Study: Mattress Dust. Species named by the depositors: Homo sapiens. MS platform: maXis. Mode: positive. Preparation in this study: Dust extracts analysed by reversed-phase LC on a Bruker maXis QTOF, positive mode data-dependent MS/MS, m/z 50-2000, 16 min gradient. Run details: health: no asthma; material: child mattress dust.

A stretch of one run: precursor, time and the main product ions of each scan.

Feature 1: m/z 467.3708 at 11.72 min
strong (>30%): 467.370

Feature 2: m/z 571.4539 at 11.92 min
strong (>30%): 571.453
weak (<5%): 264.273 569.428

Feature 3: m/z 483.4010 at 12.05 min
strong (>30%): 483.400
medium (5-30%): 481.384

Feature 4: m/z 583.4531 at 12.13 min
strong (>30%): 583.453
medium (5-30%): 580.493
weak (<5%): 581.502

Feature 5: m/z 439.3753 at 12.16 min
strong (>30%): 439.376
weak (<5%): 186.216 437.361

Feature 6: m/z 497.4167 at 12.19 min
strong (>30%): 497.418
medium (5-30%): 494.563 495.569
weak (<5%): 270.312

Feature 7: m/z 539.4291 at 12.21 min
strong (>30%): 539.428
weak (<5%): 536.579

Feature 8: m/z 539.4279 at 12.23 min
strong (>30%): 539.427
weak (<5%): 171.138

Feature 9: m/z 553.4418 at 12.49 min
strong (>30%): 553.443
medium (5-30%): 199.168 227.201 255.233 311.292

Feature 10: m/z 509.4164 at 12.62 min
strong (>30%): 509.417
weak (<5%): 264.267

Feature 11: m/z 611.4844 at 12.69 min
strong (>30%): 611.487

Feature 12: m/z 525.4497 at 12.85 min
strong (>30%): 525.448
medium (5-30%): 522.600 523.435

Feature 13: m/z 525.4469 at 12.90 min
strong (>30%): 523.431 525.446
weak (<5%): 522.596

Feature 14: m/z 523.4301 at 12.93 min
strong (>30%): 523.430
weak (<5%): 522.593 523.606

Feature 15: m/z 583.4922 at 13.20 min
strong (>30%): 583.491
weak (<5%): 581.470

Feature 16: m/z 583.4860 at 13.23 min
strong (>30%): 583.486
weak (<5%): 582.476

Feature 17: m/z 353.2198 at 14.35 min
strong (>30%): 148.088 230.141
medium (5-30%): 124.086 189.115 231.142 270.060 271.168
weak (<5%): 149.091
